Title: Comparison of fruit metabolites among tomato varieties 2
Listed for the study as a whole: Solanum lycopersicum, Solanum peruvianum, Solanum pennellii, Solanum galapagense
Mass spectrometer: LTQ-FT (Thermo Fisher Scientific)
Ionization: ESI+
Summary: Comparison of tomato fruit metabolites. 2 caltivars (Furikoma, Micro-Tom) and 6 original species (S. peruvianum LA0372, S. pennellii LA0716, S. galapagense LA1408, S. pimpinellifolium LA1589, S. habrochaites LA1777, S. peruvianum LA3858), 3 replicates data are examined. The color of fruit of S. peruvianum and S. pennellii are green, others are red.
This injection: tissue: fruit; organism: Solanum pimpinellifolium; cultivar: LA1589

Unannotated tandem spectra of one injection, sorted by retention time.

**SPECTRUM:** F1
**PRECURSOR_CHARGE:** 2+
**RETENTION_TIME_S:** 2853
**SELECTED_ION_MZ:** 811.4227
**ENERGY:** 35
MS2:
736.770(100)
680.259(54)
737.479(40)
1165.573(23)
788.324(20)
681.015(18)
666.236(13)
722.808(12)
1164.463(11)
793.623(10)
$$$$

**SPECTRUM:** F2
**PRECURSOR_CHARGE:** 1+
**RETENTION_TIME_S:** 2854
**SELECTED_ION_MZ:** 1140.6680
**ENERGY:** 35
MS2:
1081.590(100)
1082.587(92)
1122.578(38)
1121.595(37)
1011.548(5)
1010.576(5)
1053.633(3)
1054.635(3)
1111.564(3)
1112.590(3)
$$$$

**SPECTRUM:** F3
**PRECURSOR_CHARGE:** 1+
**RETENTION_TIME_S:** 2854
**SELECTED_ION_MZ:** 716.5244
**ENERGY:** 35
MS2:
575.433(100)
$$$$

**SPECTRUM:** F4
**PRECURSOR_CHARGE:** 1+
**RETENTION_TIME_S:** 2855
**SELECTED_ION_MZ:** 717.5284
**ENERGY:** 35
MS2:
576.332(100)
$$$$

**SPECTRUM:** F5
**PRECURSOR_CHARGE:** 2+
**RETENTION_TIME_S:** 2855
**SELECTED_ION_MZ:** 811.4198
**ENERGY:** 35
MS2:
736.779(100)
680.240(50)
737.389(25)
666.486(20)
1165.505(18)
680.969(17)
788.346(16)
722.849(12)
793.625(12)
1164.543(9)
$$$$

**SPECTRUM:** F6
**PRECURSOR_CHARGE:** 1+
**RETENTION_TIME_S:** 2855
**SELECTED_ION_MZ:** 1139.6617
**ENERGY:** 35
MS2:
1081.565(100)
1121.551(43)
1010.435(4)
1053.618(3)
1082.495(3)
1111.539(2)
$$$$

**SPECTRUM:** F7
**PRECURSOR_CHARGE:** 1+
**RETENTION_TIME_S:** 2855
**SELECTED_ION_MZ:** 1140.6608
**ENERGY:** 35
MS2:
1082.582(100)
1122.633(45)
1081.684(33)
1121.740(9)
1011.533(5)
1054.617(4)
1112.629(3)
$$$$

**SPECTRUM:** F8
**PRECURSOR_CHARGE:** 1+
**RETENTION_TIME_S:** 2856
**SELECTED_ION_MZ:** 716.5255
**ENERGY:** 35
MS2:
575.422(100)
$$$$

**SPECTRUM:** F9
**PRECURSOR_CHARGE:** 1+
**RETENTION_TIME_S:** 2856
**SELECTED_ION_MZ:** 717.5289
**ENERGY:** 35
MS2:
576.443(100)
575.586(13)
$$$$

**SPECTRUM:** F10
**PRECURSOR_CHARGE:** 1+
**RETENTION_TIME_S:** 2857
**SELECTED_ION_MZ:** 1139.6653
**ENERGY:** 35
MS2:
1081.544(100)
1121.530(36)
1010.600(5)
1053.519(3)
1082.594(3)
1111.533(2)
$$$$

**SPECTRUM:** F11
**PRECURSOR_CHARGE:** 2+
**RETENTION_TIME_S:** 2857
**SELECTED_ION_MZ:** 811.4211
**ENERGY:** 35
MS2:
736.780(100)
680.229(48)
737.487(33)
788.504(23)
1165.511(19)
723.064(17)
666.546(16)
680.945(12)
794.147(10)
1164.560(9)
$$$$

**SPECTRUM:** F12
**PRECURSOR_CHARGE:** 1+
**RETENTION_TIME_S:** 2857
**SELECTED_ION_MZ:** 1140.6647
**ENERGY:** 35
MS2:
1082.634(100)
1081.710(57)
1122.614(41)
1121.753(20)
1011.624(5)
1054.584(4)
1112.661(3)
$$$$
